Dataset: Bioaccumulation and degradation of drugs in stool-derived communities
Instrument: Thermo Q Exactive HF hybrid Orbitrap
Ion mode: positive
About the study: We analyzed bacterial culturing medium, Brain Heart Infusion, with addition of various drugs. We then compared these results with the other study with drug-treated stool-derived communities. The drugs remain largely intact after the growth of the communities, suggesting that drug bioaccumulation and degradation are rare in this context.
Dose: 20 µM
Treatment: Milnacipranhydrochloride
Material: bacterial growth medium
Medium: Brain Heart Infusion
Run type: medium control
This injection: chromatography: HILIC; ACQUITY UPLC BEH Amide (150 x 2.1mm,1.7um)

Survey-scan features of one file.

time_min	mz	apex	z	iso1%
1.92	225.1599	3.9e5	-	-
1.93	365.1823	4.1e6	1	18
1.93	190.1075	2.1e6	-	-
1.93	544.2409	2.1e6	1	26
1.93	128.1072	2.0e6	-	-
1.93	206.0848	1.9e6	1	13
1.93	134.0715	1.8e6	-	-
1.93	427.2192	1.8e6	1	23
1.93	264.1345	1.6e6	1	18
1.93	479.2618	1.1e6	-	-
1.93	231.1340	1.1e6	-	-
1.93	203.0487	8.4e5	-	-
1.93	366.2020	7.1e5	-	-
1.93	133.0722	6.9e5	-	-
1.93	103.0546	4.6e5	-	-
1.93	339.1667	4.3e5	-	-
1.93	431.2138	4.0e5	-	-
1.93	337.2237	3.8e5	-	-
1.93	302.1714	3.7e5	-	-
1.93	701.3869	3.5e5	-	-
1.94	138.0915	4.3e6	1	10
1.94	222.1715	4.3e6	1	12
1.94	473.2766	4.0e6	1	27
1.94	203.1028	2.8e6	1	10
1.94	205.0643	2.1e6	-	-
1.94	295.1291	1.1e6	-	-
1.94	62.7869	8.5e5	-	-
1.94	114.0552	7.9e5	-	-
1.94	115.0869	7.5e5	-	-
1.94	443.3233	6.6e5	-	-
1.94	146.1289	6.5e5	-	-
1.94	604.3345	6.1e5	1	41
1.94	573.3039	5.7e5	-	-
1.94	144.1020	5.5e5	-	-
1.94	141.0660	5.4e5	-	-
1.94	216.1232	4.7e5	-	-
1.94	275.1602	4.4e5	-	-
1.94	206.1027	4.2e5	-	-
1.94	322.1875	4.1e5	-	-
1.94	192.1133	3.8e5	-	-
1.94	91.0547	3.6e5	-	-
1.94	416.0543	3.5e5	-	-
1.94	288.1708	3.5e5	-	-
1.94	125.0712	4.4e6	-	-
1.94	221.1034	1.6e6	-	-
1.94	223.1443	7.8e5	-	-
1.94	574.2867	4.6e5	-	-
1.94	259.1443	4.5e5	-	-
1.94	228.1345	4.3e5	-	-
1.94	631.2513	4.2e5	-	-
1.94	641.3295	4.0e5	-	-
1.94	338.1824	3.8e5	-	-
1.94	374.1827	3.8e5	-	-
1.94	330.1816	3.6e5	-	-
1.95	303.1705	2.5e6	1	16
1.95	262.0977	1.8e6	-	-
1.95	151.0867	1.3e6	-	-
1.95	392.2547	1.2e6	1	21
1.95	475.2931	1.1e6	1	33
1.95	242.1865	1.1e6	-	-
1.95	245.1287	5.6e5	-	-
1.95	193.0973	5.3e5	-	-
1.95	248.1396	5.2e5	-	-
1.95	428.2508	3.9e5	-	-
1.95	544.2771	3.5e5	-	-
1.96	239.1755	1.8e6	1	12
1.96	184.0970	7.7e5	-	-
1.96	230.1865	5.7e5	-	-
1.96	259.1037	5.6e5	-	-
1.96	342.1811	4.1e5	-	-
1.96	84.0812	3.7e6	-	-
1.96	172.1082	2.3e6	-	-
1.96	175.0867	2.2e6	-	-
1.96	60.0643	2.2e6	-	-
1.96	298.1148	9.6e5	-	-
1.96	283.1290	8.6e5	-	-
1.96	60.0580	7.1e5	-	-
1.96	318.2177	6.3e5	-	-
1.96	390.1763	5.7e5	-	-
1.96	160.1333	5.7e5	-	-
1.96	150.0663	5.2e5	-	-
1.96	512.2872	4.1e5	-	-
1.96	400.2556	3.7e5	-	-
1.96	434.2769	3.5e5	-	-
1.97	402.3078	2.4e6	1	19
1.97	313.1549	1.7e6	1	17
1.97	211.1192	1.3e6	-	-
1.97	552.3760	1.2e6	1	35
1.97	554.3301	1.1e6	1	34
1.97	117.1025	9.8e5	-	-
1.97	215.0486	9.4e5	-	-
1.97	221.0922	9.3e5	-	-
1.97	409.2333	7.9e5	-	-
1.97	177.1387	5.6e5	-	-
1.97	280.9957	5.3e5	-	-
1.97	246.1337	4.9e5	-	-
1.97	208.1558	4.5e5	-	-
1.97	213.1599	4.3e5	-	-
1.97	366.2369	3.9e5	-	-
1.97	218.0925	3.7e5	-	-
1.97	184.0831	3.5e5	-	-
1.98	169.0972	3.9e6	1	10
1.98	200.0919	2.1e6	1	12
1.98	109.0763	1.7e6	-	-
1.98	147.0553	1.1e6	-	-
1.98	138.1027	8.4e5	-	-
1.98	285.1347	4.2e6	1	17
1.99	264.1708	3.0e6	1	11
1.99	131.0948	2.5e6	-	-
1.99	441.3075	2.2e6	1	23
1.99	186.0874	1.4e6	-	-
1.99	299.1966	1.2e6	1	19
1.99	303.1340	1.1e6	-	-
1.99	473.3451	7.8e5	-	-
1.99	273.1325	6.0e5	-	-
1.99	291.1163	5.5e5	-	-
1.99	541.3350	5.0e5	-	-
1.99	231.1451	4.6e5	-	-
1.99	235.1079	4.0e5	-	-
1.99	223.1554	3.8e5	-	-
2.00	62.7869	3.1e6	-	-
2.00	252.1474	3.1e6	-	-
2.00	62.7879	2.2e6	-	-
2.00	370.2087	2.0e6	-	-
2.00	169.0609	1.7e6	-	-
2.00	594.3978	1.7e6	1	25
2.00	625.3673	1.6e6	1	61
2.00	518.2591	1.6e6	1	28
2.00	231.1129	1.5e6	-	-
2.00	100.0509	1.1e6	-	-
2.00	110.0716	1.0e6	-	-
2.00	351.0750	8.4e5	-	-
2.00	241.1547	7.2e5	-	-
2.00	198.1602	6.7e5	-	-
2.00	124.0673	5.2e5	-	-
2.00	871.4926	5.1e5	1	49
2.00	839.5226	4.8e5	-	-
2.00	137.1415	4.5e5	-	-
2.00	643.3813	4.4e5	-	-
2.00	215.1028	4.2e5	-	-
2.00	63.0378	3.7e5	-	-
2.00	550.1962	3.6e5	-	-
2.00	210.1126	1.3e6	-	-
2.00	273.1599	1.2e6	-	-
2.00	196.0969	1.1e6	-	-
2.00	99.0557	8.8e5	-	-
2.00	252.1696	8.6e5	-	-
2.00	362.2104	6.4e5	-	-
2.00	534.2328	5.4e5	-	-
2.00	301.1663	5.1e5	-	-
2.00	81.0452	4.9e5	-	-
2.00	271.1443	4.8e5	-	-
2.00	148.1081	4.2e5	-	-
2.00	219.1242	4.2e5	-	-
2.00	358.1871	3.9e5	-	-
2.00	470.2615	3.7e5	-	-
2.00	351.2028	3.6e5	-	-
2.01	200.1031	3.5e6	1	10
2.01	740.4560	3.2e6	1	37
2.01	247.1190	2.0e6	-	-
2.01	362.1937	1.9e6	1	16
2.01	627.3172	1.5e6	1	31
2.01	333.1811	1.4e6	-	-
2.01	671.4134	8.3e5	1	51
2.01	572.3454	8.2e5	-	-
2.01	116.1073	6.5e5	-	-
2.01	588.4334	6.0e5	-	-
2.01	429.3074	5.9e5	-	-
2.01	495.3291	5.4e5	-	-
2.01	390.2237	4.6e5	-	-
2.01	199.1191	3.9e5	-	-
2.01	607.3199	3.9e5	-	-
2.01	281.1859	3.7e5	-	-
2.01	285.1241	3.7e5	-	-
2.02	239.1391	1.4e6	1	20
2.02	310.1877	7.9e5	-	-
2.02	217.1297	5.7e5	-	-
2.02	489.3651	4.0e6	1	33
2.02	223.0939	4.0e6	-	-
2.02	419.2152	2.9e6	1	18
2.02	216.0980	2.6e6	-	-
2.02	61.2959	2.0e6	-	-
2.02	163.1231	1.2e6	-	-
2.02	561.3134	8.7e5	1	33
2.02	366.2250	8.0e5	-	-
2.02	267.1689	7.8e5	-	-
2.02	120.0657	7.2e5	-	-
2.02	345.1109	6.8e5	-	-
2.02	199.0715	5.9e5	-	-
2.02	113.0479	5.0e5	-	-
2.02	453.2819	4.8e5	-	-
2.02	313.1435	4.6e5	-	-
2.02	241.1005	4.4e5	-	-
2.02	283.1653	4.2e5	-	-
2.03	303.2392	3.4e6	1	11
2.03	452.2508	2.2e6	1	22
2.03	61.2969	1.4e6	-	-
2.03	374.1712	1.2e6	1	27
2.03	328.1657	1.2e6	-	-
2.03	531.3292	1.2e6	-	-
